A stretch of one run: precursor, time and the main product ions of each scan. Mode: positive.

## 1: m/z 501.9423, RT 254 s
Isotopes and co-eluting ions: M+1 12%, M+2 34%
136.939: 0.084
208.012: 1.000
234.917: 0.031
305.986: 0.026

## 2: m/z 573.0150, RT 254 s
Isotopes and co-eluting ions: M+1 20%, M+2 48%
208.014: 1.000
305.991: 0.089
377.060: 0.110

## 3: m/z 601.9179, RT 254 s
136.938: 0.113
138.933: 0.050
176.874: 0.045
208.014: 1.000
209.018: 0.041
210.009: 0.366
234.917: 0.114
236.918: 0.107
305.986: 0.279
307.986: 0.255
403.979: 0.030
405.950: 0.054

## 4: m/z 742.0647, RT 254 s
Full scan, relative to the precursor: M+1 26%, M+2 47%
208.012: 0.644
305.981: 0.215
377.069: 1.000
403.982: 0.044
475.039: 0.407
546.112: 0.236

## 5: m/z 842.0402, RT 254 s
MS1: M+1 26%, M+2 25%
208.018: 0.315
281.001: 0.127
305.991: 0.177
307.981: 0.160
377.058: 0.542
379.058: 0.421
403.959: 0.253
405.972: 0.220
475.039: 1.000
476.946: 0.186
477.035: 0.774
546.122: 0.410
548.041: 0.442
548.068: 0.339
548.104: 0.657
575.008: 0.235
646.103: 0.266
744.083: 0.124

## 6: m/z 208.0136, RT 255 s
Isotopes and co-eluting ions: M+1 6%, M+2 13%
40.062: 1.000
104.104: 1.000
105.120: 1.000

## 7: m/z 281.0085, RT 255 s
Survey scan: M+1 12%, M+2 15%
84.906: 1.000

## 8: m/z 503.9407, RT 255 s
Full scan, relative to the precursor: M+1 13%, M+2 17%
136.941: 0.126
138.939: 0.074
176.874: 0.044
208.012: 1.000
209.016: 0.023
210.009: 0.684
234.907: 0.026
236.907: 0.027
236.916: 0.044
305.996: 0.035
307.986: 0.038

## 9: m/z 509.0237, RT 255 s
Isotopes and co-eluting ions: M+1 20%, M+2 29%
114.893: 0.023
208.010: 0.237
241.996: 1.000

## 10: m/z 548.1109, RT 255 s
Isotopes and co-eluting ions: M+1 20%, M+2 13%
207.981: 0.033
208.014: 0.871
209.016: 0.105
209.980: 0.034
210.009: 0.766
281.006: 1.000
318.952: 0.035
377.063: 0.035
379.052: 0.035

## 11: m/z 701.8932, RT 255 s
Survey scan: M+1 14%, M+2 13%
138.938: 0.080
176.869: 0.059
178.874: 0.059
208.016: 0.431
210.011: 0.367
234.922: 0.137
236.916: 0.291
238.921: 0.059
305.994: 0.559
306.990: 0.098
307.983: 0.991
309.989: 0.299
332.894: 0.089
334.884: 0.212
336.888: 0.088
403.962: 0.264
405.964: 1.000
407.962: 0.573

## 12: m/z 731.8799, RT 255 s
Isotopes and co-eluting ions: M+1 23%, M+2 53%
136.936: 0.048
208.018: 0.036
210.009: 0.024
234.907: 0.205
241.246: 0.024
241.998: 0.986
307.971: 0.024
307.995: 0.036
332.886: 0.213
334.902: 0.036
339.974: 0.599
372.829: 0.024
437.947: 1.000
438.044: 0.024
535.908: 0.048
535.937: 0.048

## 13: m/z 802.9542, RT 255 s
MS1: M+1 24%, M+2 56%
208.020: 0.098
234.920: 0.035
241.996: 0.267
305.989: 0.143
310.853: 0.023
332.897: 0.058
339.972: 0.110
403.951: 0.213
410.831: 0.023
411.048: 0.350
437.959: 0.331
501.933: 0.035
509.013: 1.000
535.905: 0.046
535.944: 0.035
606.994: 0.110
607.036: 0.034
704.994: 0.046

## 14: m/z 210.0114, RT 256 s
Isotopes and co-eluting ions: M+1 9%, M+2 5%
40.845: 0.033
40.962: 1.000

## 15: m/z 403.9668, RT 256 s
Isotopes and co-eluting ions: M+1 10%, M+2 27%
136.941: 0.053
208.014: 1.000

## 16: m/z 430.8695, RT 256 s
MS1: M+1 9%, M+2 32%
136.939: 1.000
234.917: 0.045

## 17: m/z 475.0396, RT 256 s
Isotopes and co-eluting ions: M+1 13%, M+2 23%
208.014: 1.000

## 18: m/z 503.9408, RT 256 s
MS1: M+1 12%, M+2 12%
136.941: 0.127
138.936: 0.056
176.871: 0.040
208.014: 1.000
209.020: 0.022
210.009: 0.564
236.914: 0.026
307.993: 0.034

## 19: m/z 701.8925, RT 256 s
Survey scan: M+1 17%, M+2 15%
136.937: 0.064
208.010: 0.478
210.005: 0.367
212.013: 0.064
234.913: 0.117
236.918: 0.217
238.908: 0.047
305.994: 0.520
307.990: 0.828
309.986: 0.192
332.902: 0.056
334.887: 0.288
336.890: 0.125
403.967: 0.323
405.964: 1.000
406.984: 0.048
407.965: 0.375
505.936: 0.048

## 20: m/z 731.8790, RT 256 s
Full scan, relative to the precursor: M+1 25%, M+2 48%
136.936: 0.029
208.012: 0.029
234.915: 0.211
241.996: 0.856
332.902: 0.110
334.910: 0.029
339.977: 0.625
405.964: 0.029
437.956: 1.000
535.931: 0.048
535.957: 0.048

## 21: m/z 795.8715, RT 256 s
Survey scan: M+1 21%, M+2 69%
208.014: 0.096
234.915: 0.084
305.989: 0.223
332.897: 0.208
403.965: 1.000
430.871: 0.065
501.942: 0.296
528.836: 0.046
599.921: 0.216

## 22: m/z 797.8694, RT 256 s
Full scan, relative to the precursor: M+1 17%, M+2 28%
208.014: 0.180
210.017: 0.059
234.915: 0.109
236.922: 0.074
305.994: 0.332
307.981: 0.168
332.904: 0.313
334.889: 0.180
403.962: 1.000
405.970: 0.840
443.887: 0.074
443.904: 0.074
501.949: 0.289
503.940: 0.348
541.881: 0.101
599.918: 0.110
599.949: 0.084
601.909: 0.306

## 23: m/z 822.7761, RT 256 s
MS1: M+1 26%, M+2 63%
234.913: 0.198
332.897: 1.000
430.871: 0.337
528.843: 0.386
626.807: 0.033

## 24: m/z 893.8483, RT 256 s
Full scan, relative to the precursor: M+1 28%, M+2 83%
208.010: 0.084
234.919: 0.052
305.991: 0.159
332.886: 0.343
403.967: 0.957
430.859: 0.108
430.900: 0.061
501.945: 0.510
528.849: 0.171
599.918: 1.000
626.811: 0.036
626.843: 0.027
697.908: 0.208

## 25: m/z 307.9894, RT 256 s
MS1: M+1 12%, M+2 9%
40.963: 1.000
136.942: 0.053
176.861: 0.053
176.876: 0.158
176.891: 0.053
207.998: 0.106
208.024: 0.303
210.017: 0.799
222.958: 0.053
224.809: 0.053
224.977: 0.106
225.176: 0.158
227.198: 0.053
227.741: 0.053
229.038: 0.053
229.198: 0.053
229.866: 0.106

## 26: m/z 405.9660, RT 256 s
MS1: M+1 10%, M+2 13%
40.962: 0.120
136.942: 0.067
138.938: 0.083
208.016: 1.000
210.015: 0.934

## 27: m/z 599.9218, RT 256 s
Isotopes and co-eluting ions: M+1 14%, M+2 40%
136.939: 0.068
208.014: 1.000
234.913: 0.128
305.989: 0.371
403.965: 0.049

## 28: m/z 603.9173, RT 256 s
112.892: 0.041
136.936: 0.112
138.938: 0.138
208.010: 0.919
209.014: 0.069
210.011: 1.000
211.012: 0.055
212.015: 0.114
234.911: 0.113
236.912: 0.267
238.906: 0.069
305.986: 0.184
307.993: 0.478
308.844: 0.055
309.986: 0.101
405.958: 0.055
405.978: 0.055
407.985: 0.055

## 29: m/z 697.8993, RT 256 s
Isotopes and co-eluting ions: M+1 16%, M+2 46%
136.941: 0.027
208.014: 0.414
234.922: 0.169
305.991: 1.000
332.897: 0.170
403.967: 0.998
501.942: 0.022

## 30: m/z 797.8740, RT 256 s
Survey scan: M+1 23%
176.876: 0.046
208.016: 0.212
234.919: 0.152
236.920: 0.061
305.991: 0.398
307.998: 0.162
332.897: 0.216
334.887: 0.311
403.973: 1.000
405.964: 0.849
430.885: 0.069
432.857: 0.056
432.871: 0.054
443.910: 0.046
501.942: 0.212
503.928: 0.405
599.928: 0.106
601.922: 0.334

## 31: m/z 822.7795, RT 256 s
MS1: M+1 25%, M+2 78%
136.941: 0.020
234.917: 0.115
332.891: 1.000
430.868: 0.330
528.849: 0.381
626.832: 0.032

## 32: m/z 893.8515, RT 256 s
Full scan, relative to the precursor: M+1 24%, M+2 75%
136.939: 0.029
208.008: 0.095
234.915: 0.036
305.996: 0.207
332.889: 0.302
403.967: 0.991
430.865: 0.118
501.945: 0.491
528.836: 0.218
599.914: 1.000
626.807: 0.029
697.897: 0.163
697.945: 0.090

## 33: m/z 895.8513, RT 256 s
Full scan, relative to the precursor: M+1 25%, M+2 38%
208.012: 0.097
305.996: 0.162
332.881: 0.255
332.899: 0.264
334.889: 0.192
403.970: 0.883
405.972: 0.674
501.936: 0.609
503.940: 0.535
528.836: 0.120
528.849: 0.200
530.848: 0.202
599.928: 0.514
601.922: 1.000
697.875: 0.134
697.908: 0.139
699.892: 0.255
699.933: 0.142

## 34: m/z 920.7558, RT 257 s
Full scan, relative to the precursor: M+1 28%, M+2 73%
234.922: 0.064
332.891: 0.381
430.871: 0.210
528.856: 1.000
626.818: 0.386

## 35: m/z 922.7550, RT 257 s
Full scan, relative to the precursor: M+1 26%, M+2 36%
136.937: 0.037
234.909: 0.077
236.916: 0.037
332.897: 0.483
333.902: 0.028
334.887: 0.262
430.868: 0.214
431.881: 0.028
432.871: 0.240
528.849: 0.650
529.839: 0.037
530.852: 1.000
568.778: 0.080
626.815: 0.177
628.821: 0.424
666.746: 0.037

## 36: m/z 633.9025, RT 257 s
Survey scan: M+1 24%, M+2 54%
136.941: 0.049
234.921: 0.099
236.922: 0.071
236.935: 0.039
237.936: 0.029
238.914: 0.029
242.004: 1.000
332.896: 0.029
339.974: 0.169
437.958: 0.104
437.979: 0.055

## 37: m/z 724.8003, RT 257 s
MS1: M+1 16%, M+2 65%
136.934: 0.029
234.915: 0.294
332.894: 1.000
430.867: 0.138
528.852: 0.051

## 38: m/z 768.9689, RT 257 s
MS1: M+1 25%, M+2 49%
136.937: 0.028
208.012: 0.382
234.911: 0.078
305.038: 0.021
305.996: 0.564
332.901: 0.070
374.807: 0.021
374.823: 0.034
377.057: 0.622
403.964: 0.768
430.862: 0.028
474.806: 0.028
475.033: 1.000
501.942: 0.085
573.031: 0.126
670.987: 0.028

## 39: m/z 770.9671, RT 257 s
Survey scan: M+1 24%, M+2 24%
208.018: 0.654
210.017: 0.161
234.915: 0.118
281.001: 0.388
305.981: 0.555
307.990: 0.436
377.071: 0.584
378.978: 0.133
379.000: 0.328
379.057: 0.475
403.964: 0.741
405.966: 0.842
475.051: 1.000
476.053: 0.095
476.952: 0.564
477.026: 0.925
503.943: 0.095
575.021: 0.198

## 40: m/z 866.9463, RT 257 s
208.009: 0.136
305.981: 0.181
305.996: 0.181
332.876: 0.136
372.831: 0.136
374.820: 0.136
377.063: 0.474
403.959: 0.649
475.045: 1.000
501.929: 0.381
570.780: 0.181
573.008: 0.864
573.035: 0.756
573.048: 0.223
599.893: 0.225
599.920: 0.286
670.994: 0.600
671.027: 0.299

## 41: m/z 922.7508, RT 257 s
136.939: 0.021
234.915: 0.087
236.920: 0.028
332.894: 0.509
333.894: 0.021
334.886: 0.343
430.865: 0.198
432.871: 0.189
528.845: 0.810
529.857: 0.028
529.870: 0.035
530.848: 1.000
568.774: 0.028
626.817: 0.227
628.817: 0.473
630.817: 0.028
666.771: 0.028
726.838: 0.028

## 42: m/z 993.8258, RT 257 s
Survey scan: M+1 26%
305.988: 0.080
332.901: 0.141
334.896: 0.080
403.970: 0.232
405.969: 0.336
405.986: 0.154
430.850: 0.060
432.871: 0.060
501.942: 0.269
503.946: 0.241
528.862: 0.173
530.848: 0.211
599.924: 0.636
601.911: 0.937
626.814: 0.187
628.814: 0.236
697.904: 0.551
699.884: 1.000

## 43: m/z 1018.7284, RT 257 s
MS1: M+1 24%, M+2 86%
332.883: 0.237
430.865: 0.115
528.852: 0.760
626.824: 1.000
724.782: 0.083
724.839: 0.036
822.812: 0.033
920.766: 0.027

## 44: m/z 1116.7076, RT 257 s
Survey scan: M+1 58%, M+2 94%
234.919: 0.026
332.886: 0.064
430.862: 0.039
528.845: 0.502
624.852: 0.026
626.758: 0.024
626.821: 1.000
724.797: 0.270
822.772: 0.326
822.872: 0.038
920.689: 0.026
920.706: 0.051
920.758: 0.095
1018.681: 0.026

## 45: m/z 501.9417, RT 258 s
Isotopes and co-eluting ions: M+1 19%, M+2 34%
136.942: 0.115
208.018: 1.000
234.921: 0.037
305.998: 0.036

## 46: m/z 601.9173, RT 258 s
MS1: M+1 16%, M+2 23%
136.941: 0.119
138.939: 0.066
208.014: 1.000
210.011: 0.522
234.913: 0.134
236.909: 0.116
305.996: 0.316
307.993: 0.265
403.950: 0.027
405.963: 0.050

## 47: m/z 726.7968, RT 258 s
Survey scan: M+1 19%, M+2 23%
136.942: 0.064
138.943: 0.031
234.917: 0.374
236.909: 0.212
332.896: 1.000
334.889: 0.791
372.831: 0.033
430.873: 0.109
432.868: 0.166
528.868: 0.023
530.844: 0.070

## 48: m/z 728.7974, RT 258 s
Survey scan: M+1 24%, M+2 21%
136.944: 0.036
138.938: 0.062
176.869: 0.036
234.917: 0.236
236.918: 0.419
238.908: 0.102
332.899: 0.443
334.894: 1.000
336.892: 0.352
372.837: 0.036
374.818: 0.045
430.850: 0.045
430.888: 0.045
432.868: 0.145
434.858: 0.103
530.835: 0.052
530.854: 0.050
532.824: 0.067

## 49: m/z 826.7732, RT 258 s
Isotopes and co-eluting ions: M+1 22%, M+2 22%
234.919: 0.219
236.914: 0.131
332.886: 0.556
333.894: 0.070
334.891: 1.000
336.890: 0.311
374.828: 0.053
430.876: 0.146
432.877: 0.434
434.873: 0.261
434.890: 0.152
528.842: 0.094
530.848: 0.500
531.845: 0.070
532.847: 0.365
570.783: 0.070
630.810: 0.088
630.842: 0.070

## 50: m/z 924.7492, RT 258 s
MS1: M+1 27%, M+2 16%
234.911: 0.088
236.907: 0.066
332.896: 0.358
333.905: 0.044
334.894: 0.352
336.887: 0.109
336.908: 0.088
430.867: 0.128
430.891: 0.087
432.874: 0.229
434.873: 0.205
528.845: 0.326
530.848: 1.000
532.841: 0.761
626.810: 0.088
628.828: 0.341
630.827: 0.647
668.725: 0.066

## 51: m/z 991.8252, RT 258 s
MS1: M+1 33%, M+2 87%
136.939: 0.028
208.009: 0.028
305.976: 0.042
305.998: 0.042
332.894: 0.179
403.959: 0.261
430.867: 0.069
430.900: 0.028
501.936: 0.205
528.842: 0.229
532.854: 0.028
599.920: 1.000
626.824: 0.129
697.904: 0.786
795.853: 0.056
795.876: 0.070

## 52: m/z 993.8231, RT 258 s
234.924: 0.073
332.896: 0.143
403.961: 0.339
405.969: 0.250
501.942: 0.168
501.964: 0.096
503.949: 0.141
528.852: 0.097
530.841: 0.416
530.867: 0.216
599.931: 0.570
601.915: 0.690
626.831: 0.097
628.845: 0.121
697.881: 0.428
698.903: 0.097
699.887: 1.000
699.965: 0.095

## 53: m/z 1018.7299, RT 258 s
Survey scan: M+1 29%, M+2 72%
234.921: 0.057
332.886: 0.225
430.867: 0.122
528.845: 0.861
626.831: 1.000
724.809: 0.107
822.784: 0.042
822.820: 0.029

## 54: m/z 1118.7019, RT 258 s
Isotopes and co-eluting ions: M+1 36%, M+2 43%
332.906: 0.136
334.886: 0.061
430.859: 0.061
430.882: 0.082
432.871: 0.082
528.852: 0.321
530.851: 0.494
626.824: 0.830
627.838: 0.061
628.824: 1.000
724.786: 0.126
726.796: 0.268
822.764: 0.119
824.784: 0.316
920.749: 0.082
922.703: 0.101
922.780: 0.188
1020.718: 0.082

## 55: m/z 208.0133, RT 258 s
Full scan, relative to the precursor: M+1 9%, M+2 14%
121.088: 1.000

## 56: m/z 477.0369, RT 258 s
208.008: 0.316
209.018: 0.037
210.013: 0.393
281.006: 1.000
318.977: 0.037

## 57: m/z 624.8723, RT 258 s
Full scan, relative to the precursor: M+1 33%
208.022: 1.000

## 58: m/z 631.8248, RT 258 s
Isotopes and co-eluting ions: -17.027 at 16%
136.944: 0.195
138.943: 0.199
139.937: 0.094
208.016: 0.070
234.919: 0.598
235.918: 0.205
236.916: 1.000
237.921: 0.726
238.910: 0.342
239.915: 0.160
332.889: 0.117
332.907: 0.094
333.882: 0.094
333.907: 0.123
334.892: 0.521
335.895: 0.469
336.880: 0.205
337.897: 0.151

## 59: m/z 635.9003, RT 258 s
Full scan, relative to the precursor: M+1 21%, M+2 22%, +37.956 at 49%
136.939: 0.086
138.941: 0.057
172.911: 0.029
178.878: 0.029
234.911: 0.086
234.932: 0.057
236.909: 0.143
236.922: 0.114
238.906: 0.029
241.993: 1.000
242.046: 0.029
243.993: 0.517
339.979: 0.261
341.980: 0.142
341.998: 0.086
437.950: 0.086
439.931: 0.143
439.940: 0.057

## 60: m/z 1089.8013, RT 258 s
305.981: 0.040
332.881: 0.061
403.979: 0.134
430.842: 0.040
430.865: 0.081
430.885: 0.040
501.958: 0.129
528.836: 0.185
528.888: 0.040
599.935: 0.489
626.818: 0.195
626.874: 0.081
628.814: 0.040
697.904: 1.000
795.853: 0.145
795.893: 0.164
893.868: 0.141
991.830: 0.061

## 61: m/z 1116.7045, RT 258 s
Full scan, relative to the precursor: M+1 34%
332.889: 0.126
430.859: 0.048
528.843: 0.417
624.835: 0.029
626.825: 1.000
724.772: 0.181
724.809: 0.263
822.752: 0.193
822.821: 0.218
920.695: 0.038
920.771: 0.121
920.827: 0.068

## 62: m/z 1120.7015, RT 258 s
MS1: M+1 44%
528.846: 0.209
530.829: 0.451
530.851: 0.592
532.838: 0.307
626.832: 0.436
626.857: 0.229
628.818: 1.000
630.814: 0.521
726.759: 0.158
726.793: 0.158
728.772: 0.158
728.806: 0.158
824.761: 0.158
824.781: 0.158
826.760: 0.158
826.816: 0.126
924.724: 0.184
924.758: 0.158

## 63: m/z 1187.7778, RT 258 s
332.896: 0.074
403.959: 0.074
430.865: 0.074
501.974: 0.074
528.846: 0.112
599.911: 0.379
626.793: 0.185
626.804: 0.111
626.850: 0.249
697.893: 1.000
697.960: 0.109
795.865: 0.241
795.913: 0.148
893.801: 0.148
893.856: 0.271
991.808: 0.273
991.826: 0.332
991.892: 0.148

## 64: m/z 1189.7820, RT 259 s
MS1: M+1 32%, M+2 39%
530.826: 0.239
599.890: 0.239
599.921: 0.239
601.922: 0.398
626.829: 0.398
626.857: 0.318
628.800: 0.318
628.825: 0.398
697.927: 0.634
699.884: 1.000
699.925: 0.682
795.869: 0.239
795.905: 0.398
797.876: 0.396
797.936: 0.239
895.848: 0.830
895.890: 0.712
993.823: 0.617

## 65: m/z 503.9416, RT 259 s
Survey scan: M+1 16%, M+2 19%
136.944: 0.080
138.936: 0.066
176.878: 0.034
208.014: 1.000
209.006: 0.026
210.015: 0.537
234.919: 0.043
236.918: 0.046
305.996: 0.043
307.990: 0.062

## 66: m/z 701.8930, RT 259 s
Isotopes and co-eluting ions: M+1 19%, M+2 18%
138.938: 0.071
208.018: 0.424
209.016: 0.071
210.009: 0.398
212.015: 0.071
234.919: 0.198
236.918: 0.241
238.906: 0.089
238.921: 0.089
305.986: 0.421
307.985: 1.000
309.986: 0.241
332.907: 0.088
334.904: 0.189
336.900: 0.123
403.984: 0.211
405.972: 0.712
407.962: 0.388

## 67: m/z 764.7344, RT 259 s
136.936: 0.046
176.874: 0.452
234.907: 0.023
234.924: 0.023
274.847: 0.023
274.863: 0.023
332.876: 0.023
334.889: 0.023
370.848: 0.046
371.669: 0.023
371.690: 0.023
372.821: 1.000
403.959: 0.023
470.810: 0.545
470.868: 0.046
568.761: 0.092
568.794: 0.181
568.825: 0.046

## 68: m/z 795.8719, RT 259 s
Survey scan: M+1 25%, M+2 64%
136.936: 0.035
208.014: 0.082
234.919: 0.128
236.905: 0.026
305.991: 0.297
332.891: 0.351
403.970: 1.000
430.865: 0.062
430.897: 0.035
501.939: 0.277
528.823: 0.026
599.914: 0.201
697.893: 0.026

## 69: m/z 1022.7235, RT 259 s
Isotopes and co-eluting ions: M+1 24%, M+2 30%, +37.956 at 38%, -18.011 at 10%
332.894: 0.162
334.884: 0.141
336.885: 0.077
430.859: 0.102
430.891: 0.102
432.857: 0.143
434.867: 0.077
528.865: 0.375
530.796: 0.100
530.855: 0.730
531.852: 0.077
532.835: 0.434
626.825: 0.207
626.853: 0.102
628.828: 1.000
629.812: 0.128
630.810: 0.562
728.791: 0.102

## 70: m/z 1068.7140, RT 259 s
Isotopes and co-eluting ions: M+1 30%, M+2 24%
234.902: 0.163
332.889: 0.598
430.880: 0.408
528.817: 0.243
528.840: 0.753
530.835: 0.408
530.858: 0.245
626.839: 1.000
628.807: 0.885
628.832: 0.324
724.775: 0.326
822.789: 0.245
920.758: 0.326
922.755: 0.245
1018.687: 0.245
1018.731: 0.245
1020.710: 0.326
1020.737: 0.245

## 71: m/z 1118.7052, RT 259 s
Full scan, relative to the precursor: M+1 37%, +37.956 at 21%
332.891: 0.141
334.881: 0.049
430.865: 0.081
432.860: 0.049
528.840: 0.296
530.822: 0.216
626.822: 0.843
627.832: 0.065
628.825: 1.000
724.772: 0.158
724.794: 0.120
726.801: 0.198
764.735: 0.065
822.785: 0.100
824.769: 0.253
920.741: 0.065
922.759: 0.178
960.728: 0.049

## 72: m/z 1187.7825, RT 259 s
332.902: 0.091
501.942: 0.091
528.856: 0.228
599.907: 0.226
626.790: 0.135
626.832: 0.262
628.797: 0.091
697.897: 1.000
697.945: 0.419
724.806: 0.251
724.851: 0.091
795.853: 0.317
795.941: 0.136
822.732: 0.091
893.860: 0.544
991.812: 0.226
991.839: 0.226
991.892: 0.135

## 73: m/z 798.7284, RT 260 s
234.906: 0.416
236.912: 0.416
305.984: 0.416
306.997: 0.555
308.837: 0.690
332.896: 0.861
334.886: 0.416
403.967: 0.555
404.968: 0.555
405.961: 0.416
406.811: 0.690
406.836: 0.551
406.952: 0.416
502.934: 0.416
504.814: 1.000
504.944: 0.416
602.736: 0.416
602.795: 0.555

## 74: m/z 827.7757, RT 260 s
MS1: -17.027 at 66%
235.918: 0.370
237.912: 0.370
332.891: 0.740
332.909: 0.370
333.884: 0.740
334.897: 1.000
334.909: 0.555
335.893: 0.555
336.887: 0.925
337.897: 0.370
432.871: 0.555
433.901: 0.555
435.870: 0.555
531.839: 0.740
531.862: 0.555
532.822: 0.555
532.851: 0.925
533.834: 0.740

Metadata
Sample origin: Homo sapiens
Acquired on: ABI Sciex 6600 TripleTOF
Material: Cultured cells
Genotype: wild type
Strain: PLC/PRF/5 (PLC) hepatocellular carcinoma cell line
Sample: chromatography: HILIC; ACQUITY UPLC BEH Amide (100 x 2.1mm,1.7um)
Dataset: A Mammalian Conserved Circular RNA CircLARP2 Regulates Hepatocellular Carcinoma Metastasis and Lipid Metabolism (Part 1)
